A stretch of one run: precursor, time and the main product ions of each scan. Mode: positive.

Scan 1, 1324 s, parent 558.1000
mz,intensity
262.0092,2
340.0712,5
353.9927,3
369.0388,6
437.3305,5
438.0415,42
439.0607,11
465.0303,100

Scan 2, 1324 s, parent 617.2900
mz,intensity
173.1154,12
177.0665,11
191.0474,7
209.0551,7
219.1817,6
221.1225,13
235.0833,15
247.2073,31
255.0820,6
261.1596,8
265.1623,22
273.1420,12
279.1239,17
289.2157,7
291.2803,100
299.2091,18
309.1567,10
315.2632,6
317.2924,10
335.2019,64
387.4001,6
403.3130,14
423.0084,6
447.2608,7
491.2647,51
511.1192,9
529.3578,41
573.3057,34

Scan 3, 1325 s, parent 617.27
mz,intensity
175.1122,6
177.1023,12
191.1502,7
193.1327,7
208.9030,7
221.0733,12
235.1195,12
247.1780,26
255.1908,10
265.1638,13
279.0939,16
289.2370,7
291.2721,100
299.2410,16
305.1382,7
309.0999,10
315.1874,7
317.2656,13
335.1512,54
367.1069,7
397.2436,8
403.2124,7
423.0812,7
491.3012,47
529.3983,36
573.3615,40
586.3558,12
599.2706,11

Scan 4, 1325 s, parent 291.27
mz,intensity
84.9420,8
121.0037,5
128.9930,2
133.1027,2
146.9745,42
165.1207,13
177.1152,8
191.1118,8
247.2945,100

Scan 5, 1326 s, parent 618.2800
mz,intensity
174.9903,9
177.0131,21
220.9374,17
234.9818,14
236.0417,9
247.2417,32
248.2808,25
256.1602,10
265.1901,10
266.1398,9
279.2166,13
291.2433,72
292.3176,100
299.2321,21
300.1364,14
309.0960,17
317.1924,10
318.2621,12
335.2072,42
336.2191,52
379.8043,12
404.2897,11
442.0613,13
486.1813,12
491.4474,20
492.3472,61
530.2305,37
574.4062,42

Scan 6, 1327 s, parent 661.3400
mz,intensity
193.0853,6
220.9813,16
255.0563,12
265.2024,18
273.2299,6
291.2620,100
292.3073,6
299.2952,8
309.2130,18
319.3090,10
335.1487,33
343.2401,7
353.2252,6
361.3315,8
379.0123,6
423.2110,14
425.2740,8
441.1393,11
447.0547,6
467.3375,17
469.3632,10
529.2383,7
535.3947,47
555.4301,7
573.3043,32
605.2502,25
617.3201,30
643.2798,13

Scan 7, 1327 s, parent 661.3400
mz,intensity
193.1385,6
219.0988,6
221.0182,9
235.0298,17
255.1881,20
265.1460,10
291.2126,100
309.1990,10
335.2817,19
341.1478,6
343.3270,6
353.3477,6
361.3112,6
379.0219,7
381.1608,6
423.2285,12
425.3731,8
429.4380,7
447.2310,9
467.2241,16
469.2471,10
529.3805,7
535.3174,25
555.3470,13
573.4044,23
586.9322,6
588.0441,7
617.3602,26

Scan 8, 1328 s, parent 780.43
mz,intensity
235.1662,40
247.2576,37
252.9197,7
255.0225,11
261.2211,11
273.2892,10
279.1257,12
289.3500,12
291.2534,100
292.3365,10
299.2683,7
305.2023,10
317.3080,18
323.0817,27
335.1569,34
342.9991,13
429.0530,8
482.5657,8
496.4531,20
509.5806,8
514.5161,28
521.6006,10
637.2744,15
719.4137,9
752.0184,10
762.2492,13
763.1528,82
764.3303,8

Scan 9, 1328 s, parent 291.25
mz,intensity
137.1768,3
147.1748,36
159.0006,4
165.0253,4
247.3073,100

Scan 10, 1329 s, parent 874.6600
mz,intensity
252.2746,13
482.4192,4
484.4541,5
500.4371,17
501.4460,5
502.4629,19
503.5272,6
544.4279,82
545.4758,32
546.4667,100
547.4364,27
562.4440,45
563.4800,19
564.4389,89
565.5357,24
575.5627,4
577.5720,4
601.5963,3
812.7173,9
813.6576,5
855.6238,3
857.6081,3

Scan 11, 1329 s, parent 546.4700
mz,intensity
216.0795,6
234.1525,18
235.2176,2
483.3307,8
484.4180,26
485.5231,6
501.4097,27
502.4050,100
503.5292,25

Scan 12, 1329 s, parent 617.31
mz,intensity
175.0792,5
176.9962,10
191.1586,5
217.2644,5
218.9309,5
221.1363,6
235.2073,10
247.2845,25
255.1932,7
261.2193,6
265.0657,10
279.1876,18
291.1945,100
299.2672,22
309.1509,7
317.2466,17
335.1852,43
353.1500,5
359.3242,6
367.1293,8
403.2314,5
441.1865,5
447.2413,8
485.3986,10
491.2548,34
529.3133,21
573.3770,31
599.0247,6

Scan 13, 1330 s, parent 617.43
mz,intensity
175.1045,6
177.0098,12
191.0479,6
193.1029,7
208.9500,5
221.1225,14
235.1599,13
247.1776,24
255.0989,6
261.1670,5
265.0875,10
279.1563,16
289.2211,7
291.2269,100
299.1204,21
305.1963,8
309.1863,10
317.2628,15
335.1349,53
353.2393,6
403.2991,9
447.2286,6
485.2435,9
491.1702,56
529.3525,32
573.3482,30
586.5474,8
599.2759,13

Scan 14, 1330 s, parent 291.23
mz,intensity
84.9639,10
135.1049,7
136.0170,3
137.0269,5
147.0410,35
165.0396,11
177.0682,3
247.2366,100

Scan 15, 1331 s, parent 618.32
mz,intensity
177.1516,12
193.0574,13
209.9608,9
235.1725,15
236.2195,10
247.2197,16
248.1820,23
274.1792,9
278.9655,19
280.0768,10
291.2031,66
292.3421,100
299.2145,13
308.7923,10
310.1618,13
317.2449,13
318.1482,20
335.2063,36
336.2460,62
368.2070,9
380.0349,10
486.3122,15
491.2220,17
492.3356,51
529.1791,12
530.3673,32
574.3062,56
600.0566,10

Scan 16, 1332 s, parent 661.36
mz,intensity
219.0518,4
221.0747,8
235.1924,9
255.1572,18
265.0616,9
279.1039,5
291.1741,100
299.2074,5
309.1425,13
317.2775,7
319.2909,9
335.2786,28
343.0885,4
361.3456,8
379.1738,6
397.2184,7
423.3109,8
425.2046,9
467.3451,12
469.3401,12
511.3904,4
529.3132,6
535.2612,33
555.2460,7
573.3720,29
605.5478,13
617.3223,30
643.3514,8

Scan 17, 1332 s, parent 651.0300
mz,intensity
354.0405,33
355.1377,13
371.7081,5
446.1176,2
465.1229,10
473.8353,21
497.3140,5
530.0978,11
531.0970,38
532.1165,5
557.1845,100
558.1323,69
589.3106,2
622.0645,5
632.2147,32
633.2912,9
634.4149,2

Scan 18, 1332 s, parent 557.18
mz,intensity
242.9611,2
261.9740,4
340.0212,11
341.1082,5
353.1235,5
354.0302,6
369.1115,14
409.1829,3
416.9713,3
433.1572,4
437.1252,11
438.0344,100
439.1405,14
460.2878,2
465.0684,90
514.2175,5

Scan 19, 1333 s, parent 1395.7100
mz,intensity
731.3095,27
1085.1384,19
1110.2988,31
1115.4109,29
1116.5297,17
1199.9016,28
1222.5612,18
1233.8708,17
1255.3646,24
1264.3003,24
1292.9423,17
1298.8322,20
1307.7454,27
1343.3306,26
1346.7539,100
1349.9224,18
1353.1034,22
1354.5513,31
1357.7893,23
1359.5906,37
1362.5405,16
1364.7708,20
1367.3325,65
1369.3275,68
1375.7487,22
1376.9125,86
1377.9521,48
1387.8802,16

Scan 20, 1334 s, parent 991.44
mz,intensity
385.3109,19
669.5325,100
670.6135,10
893.5975,15

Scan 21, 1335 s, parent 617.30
mz,intensity
175.0359,7
177.0409,16
191.1351,7
193.1615,5
217.1787,5
221.1386,14
235.1179,17
247.2699,31
255.1722,5
265.1651,14
271.2500,7
273.2756,7
279.2131,14
289.3403,5
291.3136,100
299.2501,23
308.9700,11
317.2563,22
335.2365,57
359.3167,6
366.8796,5
397.2718,8
403.3383,12
485.2566,6
491.2913,49
529.3561,34
573.2968,26
599.1651,8

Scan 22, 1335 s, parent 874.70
mz,intensity
252.1539,14
253.1598,3
482.3741,4
483.3768,4
484.5089,5
500.4355,20
501.5021,10
502.4876,18
503.5181,6
544.3577,84
545.3920,57
546.4137,100
547.4095,27
562.3732,50
563.3979,42
564.4061,84
565.4921,21
575.4742,4
577.5648,3
601.5646,4
811.6304,3
812.7006,7
813.6451,5
855.9490,5
856.9579,3

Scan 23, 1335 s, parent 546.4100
mz,intensity
190.1381,4
216.0512,8
234.1012,25
235.1155,6
483.3542,16
484.4631,24
485.4564,7
501.3913,72
502.4313,100
503.5388,28

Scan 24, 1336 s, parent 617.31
mz,intensity
171.1086,7
177.0521,17
190.9651,7
209.0289,6
221.0553,13
235.0902,15
247.2634,28
255.1368,7
265.1617,11
273.2994,8
279.1816,19
289.2884,10
291.2778,100
299.2388,17
305.3418,10
309.2245,17
317.3080,16
335.2068,61
353.4202,6
403.1923,8
447.2508,10
485.3118,9
491.2847,49
511.1600,9
529.3294,47
573.2679,38
586.4766,12
599.3224,31

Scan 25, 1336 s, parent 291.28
mz,intensity
84.9892,8
146.9963,27
149.0092,2
159.0801,4
165.0715,20
204.9681,3
247.1788,100

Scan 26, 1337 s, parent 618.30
mz,intensity
177.1495,17
190.9877,9
221.0520,13
235.1105,17
236.1220,11
247.2470,21
248.1898,20
255.2067,9
265.2065,11
280.1755,10
289.3223,8
291.2462,65
292.2039,100
300.2277,15
309.1363,10
317.2433,14
318.2985,12
335.0870,26
336.1915,55
380.0496,11
403.3040,10
424.2865,11
486.3232,11
491.2798,18
492.2831,64
529.6987,7
530.3388,31
574.4353,44

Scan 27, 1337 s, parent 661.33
mz,intensity
218.9931,5
221.1306,11
235.0590,6
255.1646,10
265.1307,5
273.3102,7
291.2095,100
299.1971,10
309.0914,14
319.3195,6
335.1906,23
353.2858,9
361.2873,7
381.0023,6
397.2550,5
405.3647,7
423.4086,11
425.2773,10
467.3509,11
469.3167,12
485.2143,7
529.4031,8
535.2950,17
549.3680,5
555.1805,10
573.3354,34
605.3791,18
617.3173,21

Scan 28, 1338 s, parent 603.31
mz,intensity
175.0203,9
177.0475,10
209.0157,9
217.1638,7
221.1220,10
233.0951,28
235.1236,10
253.0531,5
255.1071,5
265.0570,10
275.3154,6
277.2563,100
279.2001,19
299.2076,15
303.3377,9
305.2432,6
309.1125,12
315.1951,7
321.1475,53
359.1458,8
403.2548,19
409.0749,7
427.1120,5
447.1992,10
491.2512,74
496.9069,6
515.3723,31
559.3104,24

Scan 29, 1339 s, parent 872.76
mz,intensity
252.1421,6
482.4535,5
500.4083,18
501.4680,5
544.3973,100
545.3976,27
562.4489,77
563.5031,19
810.6464,6
811.6678,4

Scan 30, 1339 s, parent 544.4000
mz,intensity
190.1358,3
216.0746,4
234.0484,15
482.4974,23
483.4763,7
500.3802,100
501.5073,29

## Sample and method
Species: Pelagomonas sp.
Instrument: LTQ XL
Preparation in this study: Total lipid extracts of phytoplankton cultures analysed by LC-MS on an LTQ XL in positive ion mode.
This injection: medium: iron-free medium; extract: total lipid extract; method: LTQ XL, positive mode; strain: CCMP1756
Project: Eukaryotic marine phytoplankton cultures total lipid extracts positive mode
Repository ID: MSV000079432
